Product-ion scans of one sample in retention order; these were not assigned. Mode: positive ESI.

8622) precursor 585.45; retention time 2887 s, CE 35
#m/z|Relative intensity %
567.46|100.0
493.47|50.0
475.35|27.0
511.45|21.1
487.34|9.7
501.41|8.8
337.31|8.7
529.36|8.2
515.37|8.1
395.43|8.0
461.37|7.8
309.35|7.2
335.24|6.6
447.30|6.5
473.31|6.5
369.20|6.2
409.41|6.2
281.26|5.9
333.32|5.5
549.42|5.2
213.28|5.2
305.25|4.7
211.23|4.7
497.37|4.6
377.16|4.6
349.24|4.4
351.32|4.4
307.31|4.4
299.31|4.4
423.19|4.3
415.40|4.3
271.35|4.1
185.16|4.0
283.24|4.0
227.25|4.0
199.13|3.9

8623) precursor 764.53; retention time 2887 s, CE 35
#m/z|Relative intensity %
585.49|100.0
567.43|21.2
729.27|11.1
335.31|8.8
307.25|6.8
493.35|4.1
337.30|3.5
355.30|3.3
515.48|3.2
333.17|3.1
623.26|3.0
309.38|3.0
475.29|2.4
461.23|2.3
487.50|2.3
231.18|2.2
352.94|2.2
305.25|2.1
269.31|2.0
233.29|1.9
483.48|1.8
241.30|1.8
477.31|1.7
511.68|1.6
423.35|1.5
501.04|1.5
405.29|1.4
471.49|1.3
693.43|1.3
711.49|1.2
327.18|1.2
712.34|1.2
747.26|1.2
391.08|1.1
431.26|1.1
381.26|1.1

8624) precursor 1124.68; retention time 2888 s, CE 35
#m/z|Relative intensity %
1066.60|100.0
1065.69|40.7
1106.57|29.7
995.61|9.2
1105.57|8.0
1038.54|6.2
1067.68|5.5
1096.66|3.8
994.52|3.7
864.49|3.6
949.62|2.5
863.48|2.2
1037.57|2.1
1107.57|1.7
899.53|1.7
1062.62|1.6
1095.63|1.6
1078.73|1.4
912.49|1.1
967.47|1.1
948.72|1.1
882.44|1.0

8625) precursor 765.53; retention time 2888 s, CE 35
#m/z|Relative intensity %
586.42|100.0
730.30|38.2
335.14|25.1
568.37|20.2
494.39|19.0
470.50|17.7
746.59|12.6
426.68|12.5
655.44|12.2
343.23|11.0
525.13|10.0
315.46|10.0
624.53|10.0
265.23|9.9
478.62|9.8
462.44|8.9
716.39|7.6
407.04|7.6
573.83|7.2
324.45|6.9
333.38|6.6
608.41|6.5
475.35|6.1
576.53|5.4
569.30|5.4
227.40|5.2
587.61|4.8
334.34|4.5
225.41|4.5
232.16|4.5
437.63|4.1
636.47|3.9
712.69|3.8
488.17|3.8
452.40|3.5
498.31|3.5

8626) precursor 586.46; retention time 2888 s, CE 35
#m/z|Relative intensity %
567.36|100.0
568.36|60.7
493.38|60.0
494.40|38.8
511.39|26.0
475.39|24.5
512.38|19.5
476.33|17.7
309.23|12.8
515.35|10.2
461.36|9.2
487.40|9.1
501.30|8.7
473.38|8.3
529.24|8.1
335.26|7.9
213.24|7.7
185.19|7.1
395.36|7.0
337.30|6.5
409.31|6.4
215.26|6.4
381.31|5.7
447.32|5.4
549.42|5.3
269.29|5.3
313.39|5.3
253.16|5.3
197.17|5.2
550.46|5.1
391.37|5.1
369.29|5.1
405.34|5.0
227.32|5.0
489.41|5.0
241.19|4.9

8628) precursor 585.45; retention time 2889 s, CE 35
#m/z|Relative intensity %
567.38|100.0
493.46|60.3
475.41|28.8
511.46|22.1
501.35|9.8
529.46|9.7
487.39|8.8
461.42|8.6
473.43|8.5
337.35|8.3
395.29|7.8
549.38|7.8
515.47|7.6
307.31|7.2
489.47|6.9
309.25|6.8
213.26|6.5
409.40|6.1
335.29|6.1
323.30|5.8
355.39|5.7
381.33|5.3
341.20|5.2
333.31|5.0
405.38|5.0
503.44|4.9
299.21|4.9
215.25|4.8
349.34|4.6
465.22|4.3
375.33|4.3
363.43|4.2
447.36|4.1
543.42|4.1
463.34|4.1
423.38|4.1

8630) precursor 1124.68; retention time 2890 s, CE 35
#m/z|Relative intensity %
1066.59|100.0
1065.58|91.6
1106.58|25.4
1105.54|20.9
994.57|9.3
995.58|8.6
1038.58|5.6
1037.58|5.4
1067.62|4.9
863.46|4.2
864.47|3.9
1096.58|3.5
1095.63|2.4
949.57|2.3
898.53|1.7
948.67|1.6
899.59|1.4
1061.64|1.4
881.57|1.4
1062.64|1.4
1107.64|1.3
967.57|1.3
767.48|1.2
1022.63|1.2
1078.59|1.2
785.23|1.0

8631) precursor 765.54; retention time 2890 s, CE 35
#m/z|Relative intensity %
586.36|100.0
729.99|20.2
553.43|14.1
568.39|14.1
676.30|12.5
730.66|12.4
311.10|11.7
539.98|11.4
490.49|8.9
238.28|8.7
235.24|8.1
667.37|7.6
491.91|7.3
296.83|7.1
567.53|6.5
705.36|6.0
463.53|6.0
218.12|5.7
316.18|5.5
702.87|5.4
516.53|5.2
748.24|4.9
514.71|4.7
694.44|4.6
351.18|4.4
562.18|3.9
327.29|3.6
584.87|3.6
443.13|3.3
655.35|3.1
307.19|3.0
626.44|3.0
316.88|3.0
624.25|2.8
409.61|2.0

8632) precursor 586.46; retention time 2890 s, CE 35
#m/z|Relative intensity %
567.38|100.0
568.43|69.6
493.41|62.4
494.41|43.5
511.38|26.5
475.44|21.4
476.39|15.0
512.40|13.9
487.42|13.8
501.29|10.3
335.20|9.8
461.29|9.6
473.40|9.4
515.38|9.4
337.36|9.1
489.44|8.0
530.48|7.8
549.35|7.8
309.20|7.7
213.32|7.6
383.39|7.5
502.38|7.4
395.37|7.2
529.47|7.1
474.76|7.0
241.27|6.9
313.34|6.6
341.43|6.4
488.45|6.2
199.26|6.1
387.34|6.0
492.78|6.0
355.29|5.8
227.31|5.8
516.47|5.5
462.39|5.5

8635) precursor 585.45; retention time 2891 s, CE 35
#m/z|Relative intensity %
567.38|100.0
493.33|58.8
475.35|25.4
511.36|22.6
515.27|9.9
395.35|9.8
487.45|9.7
501.37|9.1
461.30|9.0
529.44|9.0
549.41|8.6
355.38|7.5
473.35|7.4
309.38|6.1
241.26|6.1
213.28|6.1
337.45|5.9
391.40|5.5
315.29|5.5
381.37|5.4
215.24|5.1
351.39|5.1
409.35|4.9
333.19|4.7
369.30|4.5
199.25|4.5
383.29|4.5
447.36|4.5
405.31|4.4
411.38|4.3
335.26|4.3
463.31|4.2
327.35|4.2
477.41|4.2
449.36|4.1
325.34|4.0

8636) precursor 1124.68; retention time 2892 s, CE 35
#m/z|Relative intensity %
1065.60|100.0
1066.55|95.5
1106.61|26.6
1105.58|22.8
994.55|8.5
995.54|8.1
1038.52|5.8
1037.58|5.4
863.41|5.1
1067.62|3.9
864.42|3.7
1096.65|3.2
1095.60|3.1
898.51|2.5
949.63|2.5
899.46|2.2
948.58|1.8
1061.67|1.7
1062.68|1.6
881.58|1.4
966.56|1.4
1107.74|1.3
856.53|1.0
911.54|1.0

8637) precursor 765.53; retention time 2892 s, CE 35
#m/z|Relative intensity %
586.17|100.0
624.51|14.3
730.62|12.9
568.55|12.1
494.48|11.9
437.44|11.5
473.34|11.0
389.21|10.6
336.50|9.1
476.50|8.1
335.14|6.6
724.10|6.4
394.21|6.0
334.32|5.8
590.55|5.2
609.49|5.2
455.51|5.0
488.56|4.8
244.41|4.8
680.04|4.4
482.40|4.4
407.21|3.8
230.95|3.6
459.37|3.6
747.48|3.3
424.43|3.1
627.50|3.0
540.13|3.0
525.87|3.0
603.36|3.0
518.21|2.7
242.19|2.6
439.33|2.4
535.17|2.2
501.56|2.2
530.08|2.1

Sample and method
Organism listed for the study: Spinacia oleracea
MS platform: LTQ-FT (Thermo Fisher Scientific)
This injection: organism: Spinacia oleracea; tissue: leaf; cultivar: Kanaji
